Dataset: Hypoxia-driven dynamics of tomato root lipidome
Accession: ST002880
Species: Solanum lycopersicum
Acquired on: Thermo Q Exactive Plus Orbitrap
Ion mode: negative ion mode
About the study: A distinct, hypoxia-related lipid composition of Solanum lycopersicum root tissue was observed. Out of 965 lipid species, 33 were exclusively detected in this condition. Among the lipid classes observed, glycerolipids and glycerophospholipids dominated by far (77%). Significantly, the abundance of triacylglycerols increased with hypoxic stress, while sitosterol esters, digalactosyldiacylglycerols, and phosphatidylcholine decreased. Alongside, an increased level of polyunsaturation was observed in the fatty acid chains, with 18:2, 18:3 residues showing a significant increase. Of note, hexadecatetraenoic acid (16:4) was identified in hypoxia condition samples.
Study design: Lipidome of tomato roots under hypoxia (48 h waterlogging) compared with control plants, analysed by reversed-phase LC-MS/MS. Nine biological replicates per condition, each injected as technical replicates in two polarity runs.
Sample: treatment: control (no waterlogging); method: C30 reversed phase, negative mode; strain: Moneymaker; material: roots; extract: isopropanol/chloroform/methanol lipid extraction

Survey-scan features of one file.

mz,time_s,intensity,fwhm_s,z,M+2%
101.9323,1491,2.9e5,6,-,-
828.6496,1491,2.5e5,8,1,-
613.5569,1493,6.4e5,8,1,9
147.9201,1493,3.0e5,646,-,-
112.9801,1493,2.4e5,10,-,-
643.1790,1493,1.8e5,16,-,-
433.3690,1493,1.4e5,57,-,-
942.7174,1495,3.6e5,9,1,22
113.0235,1495,2.7e5,6,-,-
597.1890,1495,2.3e5,16,1,-
130.9278,1495,1.7e5,22,-,-
115.9235,1495,6.4e4,18,-,-
248.9605,1496,2.9e5,13,-,-
180.9724,1496,1.1e5,16,-,-
299.9193,1496,8.9e4,16,-,-
119.9231,1496,7.3e4,16,-,-
193.9308,1496,7.1e4,21,-,-
197.9626,1496,6.3e4,14,-,-
113.9249,1498,5.2e5,19,-,-
112.9803,1498,2.8e5,22,-,-
112.9457,1498,2.5e5,10,-,-
213.9103,1498,1.9e5,18,1,-
342.8552,1498,1.8e5,16,-,-
224.8799,1498,1.5e5,16,-,-
160.8917,1498,1.2e5,19,-,-
159.8929,1498,1.2e5,21,-,-
980.7699,1498,1.0e5,6,-,-
290.8658,1498,9.8e4,16,-,-
343.8526,1498,9.0e4,13,-,-
271.0161,1498,8.8e4,13,-,-
193.0378,1498,8.7e4,232,-,-
134.9206,1498,8.4e4,23,-,-
332.8268,1498,7.8e4,8,-,-
115.9151,1498,7.4e4,13,-,-
280.8985,1498,7.2e4,10,-,-
319.8729,1498,6.9e4,11,-,-
158.9090,1498,6.0e4,19,-,-
258.9009,1499,4.1e5,15,-,-
222.8779,1499,3.3e5,19,-,-
235.0848,1499,2.2e5,372,-,-
190.8877,1499,1.6e5,18,-,-
157.9000,1499,9.8e4,18,-,-
176.9125,1499,9.7e4,17,-,-
199.8505,1499,7.4e4,13,-,-
160.9901,1499,6.9e4,19,-,-
206.9723,1499,6.6e4,35,-,-
257.9086,1499,6.4e4,15,-,-
115.8794,1499,6.4e4,20,-,-
294.9505,1499,6.4e4,13,-,-
118.9229,1501,6.1e5,10,-,-
101.9324,1501,3.5e5,15,1,-
100.9246,1501,3.1e5,14,-,-
142.9279,1501,2.7e5,19,-,-
219.8783,1501,2.4e5,18,-,-
551.1991,1501,2.2e5,16,1,-
145.9302,1501,2.1e5,21,-,-
200.8583,1501,2.0e5,18,-,-
216.8793,1501,1.9e5,18,-,-
188.8871,1501,1.2e5,18,-,-
184.8891,1501,1.1e5,18,-,-
210.9161,1501,1.1e5,16,-,-
259.9010,1501,9.5e4,13,-,-
330.8572,1501,9.4e4,15,-,-
927.7299,1501,9.3e4,6,-,-
192.8898,1501,8.5e4,15,-,-
222.0305,1501,7.1e4,268,-,-
189.8883,1501,7.0e4,19,-,-
158.8922,1501,6.5e4,11,-,-
128.9273,1501,6.3e4,18,-,-
111.0075,1501,5.9e4,90,-,-
145.9226,1503,6.4e5,19,-,-
156.9801,1503,5.5e5,52,1,-
133.9224,1503,3.9e5,22,1,-
114.9328,1503,3.6e5,125,-,-
160.9729,1503,3.4e5,21,-,-
189.9205,1503,2.7e5,138,-,-
112.9449,1503,2.4e5,6,-,-
437.2060,1503,2.2e5,18,1,-
220.8771,1503,2.2e5,18,-,-
160.9174,1503,1.6e5,19,-,-
218.8776,1503,1.6e5,16,-,-
221.8785,1503,1.4e5,18,-,-
336.8559,1503,1.1e5,16,-,-
407.1691,1503,9.9e4,18,-,-
644.1812,1503,9.6e4,16,1,-
333.8562,1503,8.3e4,15,-,-
334.8550,1503,8.0e4,18,-,-
161.8931,1503,7.9e4,18,-,-
102.9306,1503,7.8e4,22,-,-
340.8597,1503,7.6e4,19,-,-
959.7318,1503,6.4e4,11,-,-
100.9447,1503,6.2e4,16,-,-
196.8783,1503,6.1e4,16,-,-
209.8494,1504,9.4e4,18,-,-
112.9980,1504,7.1e4,20,-,-
135.8937,1504,6.9e4,16,-,-
208.8483,1504,6.3e4,16,-,-
134.8935,1506,5.9e5,19,-,-
136.8905,1506,1.8e5,19,-,-
212.8492,1506,1.4e5,14,-,-
217.8536,1506,9.4e4,22,-,-
206.8504,1506,9.4e4,16,-,-
216.8534,1508,3.5e5,65,-,-
721.4637,1509,9.9e4,6,2,-
309.2075,1509,7.3e4,81,-,-
696.6518,1509,6.6e4,6,1,-
752.6781,1511,1.7e5,7,1,-
885.6833,1513,5.8e5,7,1,18
842.6656,1515,8.9e4,7,-,-
859.6677,1516,2.1e5,8,1,-
165.0400,1516,1.5e5,8,-,-
313.0788,1516,1.3e5,8,-,-
127.0388,1516,8.4e4,17,-,-
236.0827,1518,2.2e5,632,-,-
239.0596,1518,2.1e5,8,-,-
223.0280,1518,9.8e4,8,-,-
145.0496,1520,3.6e5,41,-,-
545.4944,1520,2.0e5,6,1,-
173.9254,1520,6.4e4,50,-,-
112.9801,1521,3.0e5,14,-,-
200.8583,1521,1.5e5,21,-,-
740.6785,1521,1.4e5,6,1,-
336.8559,1521,1.1e5,23,-,-
118.9352,1521,1.0e5,45,-,-
333.8562,1521,7.9e4,23,-,-
119.9231,1521,7.3e4,23,-,-
146.9266,1521,7.1e4,24,-,-
115.8788,1521,6.6e4,10,-,-
193.9308,1521,6.3e4,46,-,-
101.9401,1521,6.1e4,67,-,-
118.9229,1523,5.6e5,23,-,-
112.9458,1523,2.8e5,8,-,-
973.7486,1523,7.3e4,6,-,-
115.9151,1523,6.5e4,16,-,-
115.9406,1523,6.2e4,26,-,-
196.8784,1524,7.5e4,23,-,-
113.0230,1526,3.1e5,13,-,-
112.9447,1526,2.4e5,15,-,-
165.8365,1526,6.3e4,18,-,-
407.1691,1528,1.4e5,23,1,-
112.9977,1528,7.7e4,25,-,-
163.8394,1528,6.9e4,19,-,-
145.9257,1528,6.5e4,26,-,-
643.1790,1529,1.2e5,24,-,-
197.9626,1529,8.0e4,21,-,-
334.8550,1529,7.9e4,23,-,-
170.8325,1529,7.3e4,19,-,-
168.8353,1529,6.1e4,19,-,-
115.9237,1529,6.1e4,39,-,-
627.5726,1531,4.1e5,10,1,10
258.9009,1531,2.8e5,21,-,-
100.9246,1531,2.8e5,70,1,-
112.9460,1531,2.2e5,6,-,-
131.9144,1531,1.5e5,57,-,-
210.9161,1531,1.1e5,24,-,-
271.0162,1531,1.1e5,21,-,-
128.9274,1531,9.7e4,21,-,-
101.9227,1531,8.6e4,76,-,-
280.8985,1531,8.5e4,10,-,-
158.8922,1531,7.0e4,29,-,-
294.9504,1531,6.8e4,19,-,-
241.8564,1531,6.7e4,10,-,-
118.9316,1531,6.4e4,68,-,-
248.9604,1532,4.3e5,11,-,-
112.9803,1532,2.7e5,29,-,-
112.9805,1532,2.4e5,36,-,-
213.9103,1532,1.5e5,23,-,-
183.8972,1532,8.7e4,25,-,-
319.8730,1532,8.4e4,8,-,-
251.8853,1532,8.2e4,11,-,-
551.1991,1534,2.4e5,21,1,-
437.2060,1534,2.1e5,21,1,-
597.1890,1534,1.8e5,23,1,-
299.9193,1534,1.1e5,23,-,-
127.0387,1534,9.8e4,34,-,-
644.1811,1534,6.7e4,24,-,-
113.0236,1536,3.4e5,13,-,-
537.5255,1536,6.1e4,57,-,-
885.6832,1537,2.4e5,6,1,23
873.6832,1537,6.6e4,7,1,-
826.6343,1537,6.5e4,6,-,-
239.0596,1541,4.2e5,6,-,-
313.0789,1541,2.9e5,6,-,-
165.0400,1541,2.4e5,8,-,-
223.0281,1541,1.6e5,6,-,-
136.8905,1542,2.1e5,39,-,-
135.8937,1542,9.7e4,15,-,-
754.6937,1542,7.7e4,6,1,-
868.6800,1545,1.2e5,8,-,-
643.1791,1549,9.6e4,23,-,-
112.9977,1549,9.5e4,13,-,-
145.9226,1552,4.7e5,88,-,-
112.9461,1552,2.0e5,15,-,-
899.6989,1552,1.0e5,8,1,-
251.8854,1552,7.5e4,19,-,-
292.8681,1552,6.1e4,24,-,-
551.1990,1554,2.8e5,18,1,-
197.9626,1554,2.5e5,6,-,-
261.9143,1554,2.2e5,104,-,-
341.8576,1554,1.9e5,31,-,-
